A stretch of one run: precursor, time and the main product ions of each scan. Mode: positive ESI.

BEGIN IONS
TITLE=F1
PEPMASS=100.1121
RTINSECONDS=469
53.040 3
55.057 100
58.065 2
58.071 2
79.056 2
83.087 87
100.114 89
END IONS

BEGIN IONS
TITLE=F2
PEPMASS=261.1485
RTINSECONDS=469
88.115 18
98.977 100
99.977 25
141.005 38
141.039 30
177.111 25
178.014 25
201.061 27
201.099 36
END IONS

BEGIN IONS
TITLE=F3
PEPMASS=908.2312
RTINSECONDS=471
223.062 2
267.000 2
281.049 5
297.083 2
341.019 5
355.069 17
371.100 19
429.089 9
430.333 1
445.119 12
490.358 1
519.141 1
521.113 2
813.346 1
835.676 2
836.672 1
848.617 2
850.680 1
877.107 1
894.648 1
908.236 100
END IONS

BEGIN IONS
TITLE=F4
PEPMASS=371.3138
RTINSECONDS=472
59.063 78
88.113 29
88.121 6
100.114 7
101.056 14
111.048 32
129.054 72
185.125 9
268.261 28
284.195 17
371.312 100
END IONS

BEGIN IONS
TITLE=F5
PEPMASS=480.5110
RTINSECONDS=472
88.113 43
89.082 1
89.117 13
90.097 1
90.119 2
98.096 1
284.303 1
393.249 1
411.310 1
420.300 1
420.319 4
463.377 1
480.514 100
END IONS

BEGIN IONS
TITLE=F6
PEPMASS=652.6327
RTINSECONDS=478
59.064 6
88.117 1
102.127 4
133.087 1
282.284 1
286.270 1
297.280 2
300.286 3
311.295 2
318.300 1
337.273 8
337.285 2
355.314 9
553.550 1
576.573 2
576.588 1
616.579 1
616.611 1
617.548 9
634.610 21
635.413 4
652.628 100
END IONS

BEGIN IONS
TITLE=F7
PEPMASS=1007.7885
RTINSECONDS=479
413.264 68
616.561 5
617.186 2
617.510 100
617.575 2
823.673 4
824.665 7
835.665 4
851.648 1
893.647 1
922.650 4
947.626 3
947.654 4
947.689 2
977.596 1
1007.788 74
END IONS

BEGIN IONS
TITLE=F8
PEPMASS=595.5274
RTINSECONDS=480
59.063 4
69.067 5
88.115 9
102.127 10
252.261 3
265.269 14
313.276 7
356.067 7
370.354 4
457.990 8
577.513 100
577.575 37
577.593 14
578.548 18
END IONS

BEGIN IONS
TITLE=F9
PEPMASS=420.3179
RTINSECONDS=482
88.112 9
88.117 3
149.021 18
150.025 8
162.947 10
184.074 8
222.017 9
264.270 5
284.971 10
294.979 2
294.996 8
297.008 15
312.995 13
313.009 13
325.041 34
367.348 7
385.299 4
385.359 37
411.314 34
411.328 9
420.319 100
END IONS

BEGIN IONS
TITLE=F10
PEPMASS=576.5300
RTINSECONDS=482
57.072 2
59.061 2
100.115 3
102.130 5
133.086 8
147.025 2
165.093 6
186.160 4
233.194 9
277.216 4
515.364 3
559.386 32
576.532 100
END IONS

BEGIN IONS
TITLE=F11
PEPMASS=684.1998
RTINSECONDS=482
73.049 1
147.066 1
207.031 3
221.084 5
266.998 2
281.050 3
295.103 1
324.987 1
341.017 18
355.069 11
400.981 2
429.088 27
475.000 1
489.059 1
682.023 1
684.202 100
END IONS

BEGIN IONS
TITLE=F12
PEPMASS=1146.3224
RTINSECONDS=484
221.087 1
223.067 1
267.000 1
281.053 3
341.017 3
355.073 10
371.103 8
429.090 12
445.121 8
503.099 2
503.127 2
519.137 2
823.650 1
823.676 4
824.660 2
836.165 1
836.659 1
873.200 1
1095.250 1
1111.267 1
1111.297 11
1146.326 100
END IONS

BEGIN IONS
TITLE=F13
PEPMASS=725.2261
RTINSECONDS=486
59.062 15
335.125 28
413.257 16
413.283 3
643.507 4
643.530 9
665.454 7
665.506 2
690.494 3
725.226 100
END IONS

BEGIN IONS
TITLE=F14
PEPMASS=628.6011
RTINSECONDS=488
88.112 2
237.120 3
250.256 4
262.251 13
262.274 3
264.268 10
282.276 2
282.308 2
313.281 4
327.283 2
340.299 5
341.302 4
355.286 10
383.310 13
411.344 29
439.377 38
467.410 11
593.545 12
610.593 12
611.553 2
626.594 3
628.598 100
END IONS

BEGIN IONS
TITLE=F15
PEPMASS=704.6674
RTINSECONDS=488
59.064 50
184.071 100
370.353 18
589.561 45
628.607 15
669.548 16
END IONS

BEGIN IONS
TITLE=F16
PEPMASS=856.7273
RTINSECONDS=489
184.071 40
466.489 9
673.515 29
673.537 21
676.664 25
694.671 57
736.546 12
761.502 100
773.539 89
791.534 21
791.558 32
791.610 12
796.525 33
796.576 14
797.505 81
797.594 12
797.634 12
800.528 15
812.577 9
813.590 12
821.598 37
823.671 40
END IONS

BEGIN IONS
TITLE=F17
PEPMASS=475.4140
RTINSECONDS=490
57.074 2
71.087 2
77.042 1
107.050 51
121.064 4
141.170 1
149.059 51
163.113 15
167.069 22
205.120 6
251.050 2
295.197 1
307.106 5
363.169 6
415.264 1
415.281 2
419.233 2
419.351 100
475.411 56
END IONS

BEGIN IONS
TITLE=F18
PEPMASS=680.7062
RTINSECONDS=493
88.113 3
439.200 3
495.266 17
551.330 20
593.600 2
607.390 24
617.601 1
663.453 100
680.701 23
END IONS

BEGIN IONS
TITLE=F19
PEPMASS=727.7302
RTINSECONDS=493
59.064 3
88.112 13
359.216 4
425.331 7
439.342 5
453.354 86
454.359 100
468.390 5
482.377 6
482.394 7
544.516 7
551.499 25
552.487 8
552.513 47
616.167 3
668.482 8
669.544 23
688.588 3
688.635 5
710.604 5
710.632 3
END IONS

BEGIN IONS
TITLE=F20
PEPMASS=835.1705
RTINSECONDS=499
805.636 5
835.172 100
END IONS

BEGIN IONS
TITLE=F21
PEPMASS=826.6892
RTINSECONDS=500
149.022 2
184.073 36
264.268 5
391.287 11
436.344 18
614.632 3
628.630 2
632.629 2
643.633 2
646.648 15
654.622 13
664.654 2
766.586 2
767.492 7
767.555 2
767.587 11
778.606 25
791.677 2
808.694 29
815.696 100
816.707 2
822.734 3
END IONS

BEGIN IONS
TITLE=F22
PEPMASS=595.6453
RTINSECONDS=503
59.064 14
88.112 67
100.114 2
101.116 2
102.129 3
310.313 10
311.317 3
338.342 1
457.346 4
495.602 5
517.336 3
578.368 4
578.479 12
578.535 1
578.591 5
595.646 100
END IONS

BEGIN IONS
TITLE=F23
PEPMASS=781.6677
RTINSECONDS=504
59.063 9
132.137 8
146.983 6
184.075 11
282.277 15
385.275 12
391.242 6
404.322 7
576.507 10
597.471 7
597.486 7
598.488 47
630.624 13
644.592 14
721.513 25
721.583 100
722.472 64
743.482 6
745.458 6
746.625 31
764.510 26
764.641 10
END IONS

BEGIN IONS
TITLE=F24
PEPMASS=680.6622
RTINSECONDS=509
59.063 2
263.244 1
383.315 3
407.315 4
439.198 4
495.265 13
511.237 3
551.325 16
551.375 1
575.499 7
603.536 1
607.394 31
662.635 3
663.453 100
680.662 36
END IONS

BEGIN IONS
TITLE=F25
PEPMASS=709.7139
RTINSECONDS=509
59.063 5
88.113 34
594.551 11
604.606 2
604.618 14
632.623 21
645.626 9
663.443 7
664.447 14
692.504 15
709.709 100
END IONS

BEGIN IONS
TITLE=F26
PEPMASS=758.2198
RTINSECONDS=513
147.065 2
184.073 1
207.031 2
221.084 4
266.999 1
281.051 18
295.103 1
326.965 2
341.017 8
355.069 6
415.036 6
429.088 9
475.002 1
503.106 14
741.193 1
755.802 1
758.220 100
END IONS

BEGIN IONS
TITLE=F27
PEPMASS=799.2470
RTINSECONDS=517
59.063 6
149.023 4
150.029 1
167.033 2
168.035 1
184.071 2
261.144 1
279.157 2
280.155 2
391.285 12
392.286 11
677.085 1
681.223 1
687.503 2
695.204 1
737.421 1
737.446 1
739.200 1
739.388 1
781.513 2
786.597 1
799.248 100
END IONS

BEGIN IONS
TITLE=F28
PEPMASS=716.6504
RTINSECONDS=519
88.113 1
385.004 1
417.374 1
609.259 1
658.607 17
681.466 1
716.650 100
END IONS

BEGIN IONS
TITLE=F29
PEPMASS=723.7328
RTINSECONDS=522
88.112 29
161.131 1
264.270 3
301.214 1
319.225 1
338.242 1
355.185 1
369.350 20
370.356 28
495.266 1
551.332 2
580.362 1
600.609 1
608.566 5
618.616 12
636.538 4
636.626 7
663.451 11
688.580 3
706.504 23
706.591 4
723.733 100
END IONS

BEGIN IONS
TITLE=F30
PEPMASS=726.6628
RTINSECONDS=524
88.112 39
335.125 2
336.116 2
357.207 2
358.207 3
369.348 1
413.267 1
414.276 2
425.318 2
453.344 1
523.456 1
606.433 1
668.659 2
685.437 1
691.520 1
708.694 1
709.512 1
709.603 1
726.656 100
END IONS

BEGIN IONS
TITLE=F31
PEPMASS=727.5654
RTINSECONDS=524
88.113 3
359.218 5
727.558 100
END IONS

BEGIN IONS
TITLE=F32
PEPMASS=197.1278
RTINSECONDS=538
57.074 4
73.037 3
76.928 3
81.072 3
88.115 6
95.087 5
113.036 81
113.073 6
113.950 5
114.091 3
114.947 10
120.045 3
137.106 5
141.067 4
141.090 17
155.036 3
155.081 39
155.116 9
155.975 24
167.085 13
179.121 6
197.126 100
END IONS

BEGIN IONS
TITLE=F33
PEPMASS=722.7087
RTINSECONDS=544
59.063 9
102.130 1
184.073 1
264.270 1
369.349 1
423.354 1
425.370 1
449.367 1
451.226 1
575.506 2
581.530 1
581.547 1
607.563 5
628.660 1
646.646 3
664.650 1
680.613 1
704.697 4
705.503 5
720.408 1
720.456 1
722.710 100
END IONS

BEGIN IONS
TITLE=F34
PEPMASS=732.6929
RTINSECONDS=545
88.113 12
133.084 1
177.107 1
184.074 2
370.362 1
371.360 1
373.273 1
411.371 1
411.388 1
459.291 1
463.309 1
463.392 1
503.303 1
547.334 7
645.590 1
696.585 1
715.512 1
715.533 1
715.584 1
732.696 100
END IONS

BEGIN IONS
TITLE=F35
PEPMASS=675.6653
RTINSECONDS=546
360.351 24
640.626 100
658.639 2
675.661 13
END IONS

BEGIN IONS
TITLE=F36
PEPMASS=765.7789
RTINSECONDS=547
88.113 3
102.128 9
107.966 2
184.073 2
344.266 1
467.411 1
579.519 3
579.550 1
580.539 21
646.653 2
648.651 5
664.649 4
666.661 2
680.615 100
683.636 3
703.597 6
703.630 1
729.672 2
765.776 11
END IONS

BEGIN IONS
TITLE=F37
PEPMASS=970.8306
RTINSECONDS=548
88.115 1
102.129 6
593.268 1
621.290 4
687.503 1
761.485 1
773.555 2
808.578 1
845.536 15
863.555 3
875.583 3
875.603 2
885.585 1
887.642 2
893.615 1
905.634 8
910.505 2
935.695 6
952.743 1
952.852 1
953.756 1
970.835 100
END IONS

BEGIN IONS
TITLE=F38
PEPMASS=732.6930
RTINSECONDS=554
74.098 1
88.113 11
133.090 1
177.113 1
184.074 2
337.242 1
341.255 1
385.340 1
395.359 1
411.356 1
413.376 1
441.276 1
547.330 5
641.624 3
680.626 1
696.557 1
696.581 1
696.602 3
697.600 2
715.506 1
715.608 2
732.698 100
END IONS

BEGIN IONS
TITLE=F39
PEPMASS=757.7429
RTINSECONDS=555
55.057 1
83.087 1
100.113 25
337.241 5
338.244 4
397.293 1
398.293 1
696.568 1
696.583 1
697.586 14
757.741 100
END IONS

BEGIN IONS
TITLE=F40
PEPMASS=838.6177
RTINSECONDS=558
184.071 8
523.469 10
541.422 17
543.440 8
551.501 15
565.480 26
567.442 12
571.466 9
573.490 18
577.518 29
579.529 9
597.484 6
655.616 8
734.551 8
761.505 53
773.540 46
778.586 46
779.609 21
780.544 8
791.548 40
821.675 25
838.609 100
END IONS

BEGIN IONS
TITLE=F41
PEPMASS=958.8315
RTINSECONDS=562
88.113 4
337.272 1
613.480 2
621.485 1
623.500 11
637.482 2
639.494 1
647.499 19
649.515 1
651.536 1
661.477 1
821.477 1
941.719 6
958.831 100
END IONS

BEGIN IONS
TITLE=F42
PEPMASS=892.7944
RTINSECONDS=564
313.270 3
563.511 2
573.486 4
575.376 1
575.504 56
577.516 53
579.530 2
591.502 2
592.506 2
593.508 3
595.519 3
597.481 1
601.515 51
603.534 16
619.530 3
827.659 4
839.754 5
857.675 2
857.756 83
875.709 2
875.763 19
892.788 100
END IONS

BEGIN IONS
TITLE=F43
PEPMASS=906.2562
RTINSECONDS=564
147.063 1
207.030 2
221.082 3
281.051 5
295.105 2
326.973 1
341.016 3
355.070 12
400.977 1
429.085 16
503.112 1
574.482 1
577.131 2
889.228 2
903.408 2
906.260 100
END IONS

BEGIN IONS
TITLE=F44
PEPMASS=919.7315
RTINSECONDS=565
601.516 7
602.521 15
603.533 3
604.535 5
637.484 1
639.492 1
859.592 1
866.766 1
884.774 14
902.788 4
919.728 100
END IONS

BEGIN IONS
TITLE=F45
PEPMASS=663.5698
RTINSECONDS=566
88.113 3
102.129 3
135.116 2
147.113 3
161.131 2
175.146 2
203.180 3
229.193 2
243.211 3
273.256 2
277.216 12
287.268 2
295.226 30
369.350 100
439.203 7
495.267 13
551.327 16
562.405 9
576.412 14
607.391 25
646.598 2
663.566 69
END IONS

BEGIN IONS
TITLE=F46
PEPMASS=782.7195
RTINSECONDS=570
88.113 24
184.072 100
523.479 6
551.498 5
599.502 12
723.482 9
723.518 4
744.461 6
747.624 13
782.727 93
END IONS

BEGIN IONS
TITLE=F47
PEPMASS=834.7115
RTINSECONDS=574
88.112 4
184.073 13
537.462 1
547.468 1
549.475 1
561.443 3
575.503 96
577.518 14
578.524 1
603.535 8
651.524 1
817.688 3
834.722 100
END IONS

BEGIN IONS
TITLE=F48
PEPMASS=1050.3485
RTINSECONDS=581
88.110 14
88.117 6
100.114 5
990.523 12
1050.333 20
1050.362 100
END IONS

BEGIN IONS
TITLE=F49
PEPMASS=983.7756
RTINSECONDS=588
59.062 3
88.112 1
597.491 1
599.495 2
599.517 1
621.483 1
898.695 11
901.694 1
901.786 1
923.562 1
923.688 1
923.718 6
925.660 1
925.718 4
966.702 2
966.737 1
966.770 1
983.778 100
END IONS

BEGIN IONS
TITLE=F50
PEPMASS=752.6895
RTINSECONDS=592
88.114 16
89.117 2
132.138 1
313.274 2
341.308 3
451.405 2
467.409 2
479.421 1
479.445 2
563.500 3
717.665 7
717.698 5
734.749 2
735.492 2
752.685 100
END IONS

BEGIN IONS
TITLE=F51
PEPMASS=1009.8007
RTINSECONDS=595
59.063 2
88.110 1
624.516 1
851.691 2
910.492 1
924.713 25
927.713 4
941.680 1
949.724 28
950.726 1
951.731 22
951.771 2
954.684 1
965.712 1
989.780 1
1006.452 1
1009.792 100
END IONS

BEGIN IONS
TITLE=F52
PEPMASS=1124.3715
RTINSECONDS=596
88.114 3
899.706 10
1124.388 100
END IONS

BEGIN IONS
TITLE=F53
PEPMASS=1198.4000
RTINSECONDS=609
88.113 14
1180.505 1
1198.387 100
END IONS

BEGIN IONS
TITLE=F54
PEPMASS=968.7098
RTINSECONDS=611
88.113 100
114.066 4
575.501 6
951.786 13
968.700 89
END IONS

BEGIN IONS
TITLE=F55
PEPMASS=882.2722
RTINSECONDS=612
339.288 1
543.482 2
577.812 18
578.813 18
579.821 16
580.827 6
581.829 3
597.477 2
597.511 1
599.480 1
599.505 6
599.523 1
601.512 2
603.526 3
609.865 7
609.889 2
610.874 9
611.876 7
611.891 3
612.878 4
877.726 14
882.268 100
END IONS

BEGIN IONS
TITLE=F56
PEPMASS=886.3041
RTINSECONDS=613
563.503 4
564.506 8
565.505 2
566.517 1
580.828 7
581.835 100
582.835 8
583.846 1
585.486 1
587.498 1
600.501 1
612.512 2
612.882 5
613.888 53
614.865 1
614.899 4
626.525 3
867.838 3
868.724 1
869.751 1
END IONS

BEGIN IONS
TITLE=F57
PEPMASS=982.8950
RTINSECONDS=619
88.113 9
100.113 17
102.128 100
965.735 20
END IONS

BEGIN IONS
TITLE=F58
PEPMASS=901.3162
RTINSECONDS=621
265.254 3
288.241 3
575.498 3
577.516 12
578.521 31
579.521 30
596.855 9
597.859 5
599.499 7
600.501 9
601.516 100
602.516 10
603.533 55
604.532 5
612.881 6
613.888 8
626.516 9
627.523 11
865.762 3
883.762 25
884.771 5
901.312 30
END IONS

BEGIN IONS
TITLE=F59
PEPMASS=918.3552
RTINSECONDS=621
611.879 1
611.932 1
612.884 24
613.889 97
614.897 24
615.896 2
915.416 2
918.348 100
END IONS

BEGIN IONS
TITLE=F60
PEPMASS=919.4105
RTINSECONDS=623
612.886 13
613.888 72
614.892 100
615.902 20
616.898 1
916.415 3
END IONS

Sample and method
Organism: Rattus norvegicus
Strain: low capacity runner (LCR)
Treatment: untrained control
Material: plasma
Method: RP LC-QTOF
Sex: Male
Time: 126 week of age
Dataset: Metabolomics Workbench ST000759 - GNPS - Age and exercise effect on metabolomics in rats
